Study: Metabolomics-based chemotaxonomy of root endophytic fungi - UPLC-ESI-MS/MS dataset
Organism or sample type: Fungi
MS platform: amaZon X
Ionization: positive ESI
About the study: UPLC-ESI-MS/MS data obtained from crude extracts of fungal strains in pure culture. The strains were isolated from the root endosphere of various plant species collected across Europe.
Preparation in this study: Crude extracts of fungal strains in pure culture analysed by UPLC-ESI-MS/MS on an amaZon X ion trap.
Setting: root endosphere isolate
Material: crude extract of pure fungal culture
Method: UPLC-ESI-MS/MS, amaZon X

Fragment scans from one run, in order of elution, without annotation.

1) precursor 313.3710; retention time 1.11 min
#mass	I
109.1276	10
149.0835	9
211.0464	9
227.1111	30
228.0946	32
229.0612	14
239.0421	12
253.1418	32
257.1030	19
267.1479	100
268.1701	26
271.0854	9
277.1852	18
295.1736	51

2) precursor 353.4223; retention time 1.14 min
#mass	I
214.9286	100
218.9401	58
219.8699	50
231.0844	25
254.8980	26
285.0812	58
302.0218	35
303.3657	30
308.2129	25
310.8035	27
323.7809	43
334.1503	78
335.1191	51
341.1498	27

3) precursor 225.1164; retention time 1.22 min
#mass	I
100.1152	23
101.0842	33
146.9279	28
147.1209	33
163.1156	54
165.0254	19
178.0844	100
180.9397	49
182.9594	40
189.0529	23
194.0236	18
205.1392	45
205.9815	47
209.1783	25

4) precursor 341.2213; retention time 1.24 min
#mass	I
170.0842	58
181.0414	78
199.0189	99
214.9279	55
251.9315	65
280.1210	48
282.0763	66
287.2174	59
297.0145	66
321.0846	95
322.1249	100
323.2432	74
323.9765	94
326.8974	50

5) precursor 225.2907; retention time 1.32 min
#mass	I
164.9047	37
165.0598	31
178.0534	37
189.2413	48
192.0220	28
193.9905	30
196.0530	80
200.9226	79
205.0226	35
205.9908	28
206.2447	37
207.0885	74
207.9908	27
208.8544	100

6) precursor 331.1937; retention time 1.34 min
#mass	I
137.1735	2
227.1941	9
229.1029	3
253.1405	2
254.9581	2
257.0464	2
267.2001	11
285.1830	4
295.1469	10
296.1943	3
312.2015	2
313.1949	100
313.3791	14
314.2585	20

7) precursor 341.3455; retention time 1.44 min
#mass	I
125.1495	20
164.1781	22
227.0421	35
251.3036	27
265.1633	66
270.8563	56
305.3057	25
312.9594	22
314.1215	25
321.1028	32
322.0787	100
322.9025	37
323.2753	31
325.7456	22

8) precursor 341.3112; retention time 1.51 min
#mass	I
116.9698	55
166.0845	76
179.1469	73
258.2116	58
265.0429	68
280.0532	58
282.3485	87
294.0569	57
295.2323	100
307.0475	57
320.3674	77
325.1536	71
325.9593	100
330.1503	61

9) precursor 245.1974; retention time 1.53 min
#mass	I
120.0992	68
147.0260	27
170.0334	18
172.1643	30
186.1066	29
187.1339	18
189.0603	25
200.1711	29
201.2378	22
207.0220	15
217.0409	33
225.1813	28
226.1928	24
227.0424	100

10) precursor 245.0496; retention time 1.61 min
#mass	I
119.9775	34
152.9594	17
155.0219	19
175.8031	21
186.2152	49
187.1471	18
199.1058	61
200.0219	58
201.0842	32
203.0219	20
215.0122	48
217.0939	40
225.0419	28
227.0236	100

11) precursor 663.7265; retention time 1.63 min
#mass	I
359.3971	6
450.8345	9
495.2129	39
496.2274	47
497.2249	8
551.3029	75
552.2802	49
552.6243	6
607.3092	100
607.4902	20
608.2726	25
617.7676	17
632.9592	6
636.5982	8

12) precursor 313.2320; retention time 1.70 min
#mass	I
149.1326	24
171.1327	20
173.0878	22
177.0513	27
185.1424	20
211.0693	39
213.2177	26
228.1724	34
253.1255	48
257.0792	19
267.1669	100
278.2215	21
295.1457	53
296.2873	31

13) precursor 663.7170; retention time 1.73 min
#mass	I
495.2661	21
496.2436	10
551.2234	100
552.2236	30
601.8814	14
607.2847	97
607.4520	23
607.6245	10
608.2709	34
609.2598	9
616.0262	8
616.2489	8
616.9444	16
645.6880	12

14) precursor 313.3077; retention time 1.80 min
#mass	I
121.1036	34
123.1603	32
217.1026	23
225.0805	25
227.1796	85
228.1662	40
229.1212	24
253.1250	27
257.1730	25
267.1869	100
268.1734	25
294.0527	25
295.1476	86
296.2347	41

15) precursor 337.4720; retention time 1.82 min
#mass	I
132.0754	10
191.1186	11
203.0074	9
207.0240	19
222.0502	81
228.9121	11
277.0589	25
295.9771	13
297.0646	21
303.2338	12
318.0925	15
319.1538	100
320.0707	22
321.2056	24

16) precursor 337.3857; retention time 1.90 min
#mass	I
188.0484	8
207.0196	28
216.8064	18
222.0453	39
222.9926	14
276.9658	10
301.9114	7
303.3462	21
305.1507	9
305.9601	7
316.8048	13
319.0721	100
320.0675	33
320.8915	7

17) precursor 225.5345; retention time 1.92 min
#mass	I
112.0221	50
121.1402	17
143.1461	48
163.0515	22
165.0241	100
169.1100	8
199.9914	24
205.9590	34
207.0694	51
207.8512	83
208.1063	7
209.2403	38
210.9279	41
223.7400	47

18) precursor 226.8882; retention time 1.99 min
#mass	I
100.0710	100
149.0463	43
155.0841	43
164.9282	32
165.9722	95
187.0231	76
191.0845	63
192.9907	94
197.1780	41
197.9671	57
199.1779	37
206.8833	53
208.8639	57
213.1156	32

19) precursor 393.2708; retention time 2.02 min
#mass	I
148.9385	45
223.0533	63
231.1154	47
268.1957	95
269.1786	100
279.2238	49
309.0846	50
332.1420	66
339.3130	62
363.2462	46
375.1277	79
376.3869	57
377.2961	79
383.8967	45

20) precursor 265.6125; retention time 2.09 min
#mass	I
114.1347	85
126.9905	9
131.0437	57
205.1134	47
206.0592	100
207.1040	13
220.0449	9
223.1158	38
223.2632	8
229.1396	11
236.0528	9
244.9336	13
247.1193	28
247.2755	13

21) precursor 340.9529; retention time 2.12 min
#mass	I
215.1124	40
221.9594	32
260.1469	49
265.2559	59
279.9108	45
281.0988	30
282.2098	71
296.2271	68
303.0823	35
318.6770	47
321.0422	35
322.1336	100
323.0228	83
338.9631	32

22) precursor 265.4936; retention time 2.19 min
#mass	I
114.1010	98
131.1068	45
135.1710	14
136.0244	11
149.0844	8
205.0958	39
206.0540	100
206.2243	15
223.1052	42
224.1431	12
246.9191	23
247.1466	32
248.2411	10
249.9838	14

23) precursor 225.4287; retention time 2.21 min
#mass	I
115.0189	48
121.0531	51
147.0211	45
155.8919	8
165.0074	100
179.0230	18
184.0845	34
184.9900	25
190.8967	61
196.8654	62
200.8345	52
205.8024	10
207.0451	56
208.2094	26

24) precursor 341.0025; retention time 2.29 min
#mass	I
109.0835	60
123.0841	31
133.0683	27
156.1156	27
226.9464	39
265.1773	100
268.0354	44
311.1633	41
321.2896	44
322.0058	34
324.9417	27
325.2253	43
335.9625	27
338.7720	27

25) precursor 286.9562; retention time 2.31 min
#mass	I
135.0844	21
147.0155	17
187.1280	34
207.9594	30
210.9905	32
215.0536	41
243.0508	54
253.9595	20
257.0841	17
267.1439	100
267.9295	20
268.3188	27
269.2569	28
271.1167	20

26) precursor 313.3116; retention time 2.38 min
#mass	I
123.1445	22
133.1090	22
227.1335	53
228.1571	57
239.1148	24
253.2281	30
253.8925	19
257.1025	18
267.1443	100
268.2054	41
277.1346	25
284.1807	16
294.1033	28
295.1026	65

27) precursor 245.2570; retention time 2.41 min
#mass	I
120.0524	100
125.0530	13
185.0422	19
185.9598	14
186.2325	32
199.2094	15
203.7746	16
209.0845	12
215.0859	73
217.1126	34
221.8666	18
224.9788	22
226.1091	16
226.8766	29

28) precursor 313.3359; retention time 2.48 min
#mass	I
191.0287	24
211.0810	28
225.1069	28
227.1382	72
228.1314	75
253.1339	23
257.0720	53
259.2094	24
267.1401	100
268.1885	42
277.1683	44
283.1304	28
295.0344	64
296.1317	34

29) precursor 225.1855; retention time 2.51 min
#mass	I
113.9905	100
121.0897	60
128.1467	92
129.0466	50
163.0214	63
164.9332	57
165.1896	27
180.9796	63
182.1156	52
200.8657	24
204.8662	26
205.8768	47
206.9530	64
221.8654	21

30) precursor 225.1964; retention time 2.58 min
#mass	I
112.9549	25
137.1475	24
141.9591	64
147.0217	50
165.0869	37
179.1292	100
181.1447	37
195.8966	33
196.8032	25
204.8974	75
205.1223	65
205.9244	28
207.0401	47
207.7720	35

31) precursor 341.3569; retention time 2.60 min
#mass	I
137.1781	46
165.0159	34
176.8341	34
243.1956	49
248.2239	52
265.3011	54
279.1207	33
282.3163	100
308.8968	35
309.0902	37
319.9136	32
322.8365	40
323.1749	77
325.0918	89

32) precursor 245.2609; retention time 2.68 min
#mass	I
120.1334	100
133.1464	30
173.0461	35
186.2264	22
197.1244	37
199.1472	22
201.0611	40
215.0472	64
217.0627	30
224.1279	55
225.0172	37
226.0531	23
226.8925	36
229.0209	28

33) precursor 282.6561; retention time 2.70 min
#mass	I
163.1962	15
165.1049	33
202.9906	19
204.8346	15
213.2146	24
227.1154	15
241.7803	18
247.1792	99
248.2181	19
261.8320	19
263.1694	19
263.7903	14
265.2360	100
280.7409	18

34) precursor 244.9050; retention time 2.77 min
#mass	I
120.0572	100
154.1762	16
159.0450	13
173.1778	14
182.8668	27
187.2404	15
198.9003	14
214.9314	24
217.0311	13
217.1698	11
225.0521	28
226.9764	19
228.8961	12
243.2092	24

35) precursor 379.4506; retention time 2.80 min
#mass	I
130.0214	22
136.1781	24
267.9922	55
293.0214	23
331.9601	28
333.2031	30
334.9904	41
336.9356	37
358.2423	27
359.8859	51
362.0623	100
363.2178	58
365.0844	25
371.8343	36

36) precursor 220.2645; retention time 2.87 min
#mass	I
100.0838	5
113.9281	5
159.0823	3
161.0661	100
177.8912	15
186.8652	5
201.0146	17
202.0936	80
203.1141	2

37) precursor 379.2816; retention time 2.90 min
#mass	I
136.0835	57
157.1399	66
177.1033	37
214.9906	53
221.8344	52
267.9318	70
316.0277	47
322.1469	46
335.0250	60
338.7594	39
351.0669	37
360.0110	100
361.0972	72
362.0182	85

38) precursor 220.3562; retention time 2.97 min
#mass	I
123.1081	30
137.1354	3
155.1469	32
161.0863	24
176.0582	20
183.0219	41
189.9579	21
200.0183	6
201.1156	46
201.9577	41
202.2070	100
203.0221	27
203.9282	41
205.1071	2

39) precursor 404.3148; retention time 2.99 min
#mass	I
126.0960	13
136.1336	14
147.0875	8
154.0553	100
159.0532	8
196.1101	10
204.0487	15
208.0252	9
231.8996	12
351.0533	8
368.0894	12
386.0756	41
387.1259	12
388.0498	11

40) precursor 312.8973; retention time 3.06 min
#mass	I
133.0919	17
145.0533	72
177.0452	100
178.0442	17
187.9811	59
227.1663	17
252.9367	15
257.2018	12
267.2106	34
269.1266	14
280.9416	23
281.8912	21
282.9365	23
295.0646	20

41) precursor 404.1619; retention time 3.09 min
#mass	I
126.1416	44
154.0880	98
162.0524	26
203.9704	23
232.9971	25
234.0735	24
267.9944	20
268.9946	66
344.0843	23
368.0536	21
384.1586	32
385.0738	46
386.0170	100
387.0342	57

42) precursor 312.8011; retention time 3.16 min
#mass	I
109.1383	71
145.1011	77
159.0954	49
161.0964	59
177.0203	86
228.2003	78
257.1717	46
267.1715	61
280.9806	63
293.1582	55
294.1440	100
294.9330	50
295.1534	90
296.1466	71

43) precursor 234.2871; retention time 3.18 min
#mass	I
101.1113	35
147.8967	29
188.9595	53
190.0843	75
191.9805	53
194.8341	24
203.9726	100
205.9551	48
214.0262	34
214.2476	42
215.1132	53
216.0547	44
216.8962	29
218.8649	29

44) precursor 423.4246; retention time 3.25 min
#mass	I
232.9285	38
259.3052	45
263.1470	79
278.0538	100
305.7720	57
317.9856	44
323.9551	46
360.6639	45
382.3968	45
401.4250	44
405.1851	55
406.0457	56
407.1656	69
408.9281	55

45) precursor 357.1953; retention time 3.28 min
#mass	I
133.0494	100
145.0626	44
154.0219	22
246.0541	24
247.0587	15
251.0748	16
295.8744	16
305.8967	13
313.1910	17
337.0203	14
339.0093	43
339.3465	19
339.9758	16
341.0812	22

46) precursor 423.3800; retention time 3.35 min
#mass	I
205.1468	16
239.0965	22
251.9286	13
278.0930	100
297.8033	15
312.1029	24
330.0871	14
360.9243	17
364.0230	16
379.0590	24
404.1071	21
405.1386	69
406.1460	40
407.1143	14

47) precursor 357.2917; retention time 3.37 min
#mass	I
145.0473	90
163.1443	45
232.9102	30
244.9592	38
252.1777	59
269.0328	30
292.0844	38
295.0768	58
325.9279	35
327.0709	43
335.9046	38
339.0612	87
340.0995	82
341.1299	100

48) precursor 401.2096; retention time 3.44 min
#mass	I
133.0986	41
145.0580	38
189.0546	18
195.1458	23
207.0845	25
251.0666	17
313.1551	20
357.1490	19
369.0737	16
371.9051	18
382.0231	33
383.0817	100
383.9628	17
384.1658	17

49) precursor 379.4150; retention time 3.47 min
#mass	I
157.0350	52
158.1826	47
190.9617	57
217.0219	42
245.1781	43
248.0897	47
278.9352	66
343.0085	71
357.3990	47
359.9025	97
360.2084	59
362.2228	100
363.2126	46
368.8655	50

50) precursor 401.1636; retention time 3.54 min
#mass	I
133.0581	100
145.0892	66
189.0308	52
195.0953	24
207.0739	32
215.0880	48
239.0925	33
251.1021	67
295.1724	30
313.1602	65
357.1464	70
369.0964	21
383.0653	40
383.9840	26

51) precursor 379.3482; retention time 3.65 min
#mass	I
136.0695	93
171.0842	43
233.9906	37
249.9834	52
268.1497	44
331.0229	40
342.0858	40
349.1326	100
349.9008	36
356.1299	42
359.9767	48
360.3969	37
361.1484	54
361.9951	84

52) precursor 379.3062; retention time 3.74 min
#mass	I
135.9963	74
167.1602	79
195.0489	88
217.2729	54
248.1161	100
291.0471	54
322.0193	96
332.0642	78
334.0201	84
335.0706	76
357.0721	63
360.0028	95
361.0180	99
362.1942	69

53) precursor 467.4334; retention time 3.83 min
#mass	I
252.8969	23
317.1778	28
335.0873	32
377.1468	20
405.1418	35
421.7678	25
422.9875	48
423.2096	100
424.0776	30
427.2094	23
433.0690	33
447.9954	30
448.1913	25
451.2361	47

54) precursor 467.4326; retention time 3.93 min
#mass	I
210.0219	30
303.9631	18
307.1782	13
335.1006	37
379.1311	36
382.3037	13
394.2092	16
423.2005	100
424.1797	33
439.8387	13
447.9645	31
448.4277	14
449.0705	38
465.0531	15

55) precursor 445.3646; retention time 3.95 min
#mass	I
133.0823	100
145.0570	77
177.0584	90
189.0215	52
195.0461	29
207.0363	29
215.1098	66
220.9858	42
239.1086	55
251.0885	70
295.1732	81
339.1473	52
357.1304	64
401.1906	97

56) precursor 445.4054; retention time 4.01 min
#mass	I
133.0913	100
145.1023	65
177.0870	86
189.0805	37
195.0727	25
215.0713	40
221.0518	20
239.1109	70
251.1136	61
295.1116	62
339.1270	48
357.1135	35
401.1673	79
427.2384	22

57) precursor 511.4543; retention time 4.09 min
#mass	I
178.8345	21
198.9779	23
312.1467	23
333.1299	26
405.0930	25
423.1852	46
449.1391	50
467.1966	100
468.2350	57
476.8348	26
488.6506	20
492.1797	35
493.1386	64
495.0535	20

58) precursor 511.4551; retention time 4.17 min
#mass	I
246.9594	25
257.3032	20
317.0395	60
356.0218	21
405.1164	43
449.0598	32
449.3157	33
467.0307	100
467.2737	97
468.2110	48
469.3349	20
476.0842	22
492.2376	47
494.2719	33

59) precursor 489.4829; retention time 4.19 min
#mass	I
145.0944	27
171.0582	25
177.0736	54
189.0090	32
215.0589	34
239.0993	92
251.0598	27
283.1057	31
295.1402	100
339.1158	58
383.1554	26
401.2241	49
445.2423	65
471.1797	42

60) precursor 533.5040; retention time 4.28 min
#mass	I
177.0906	42
189.0527	23
215.0613	40
221.1041	30
239.0141	36
251.0849	23
283.0998	32
295.1825	30
309.1547	18
339.1021	28
401.1499	28
427.2441	20
445.2401	79
489.1849	100
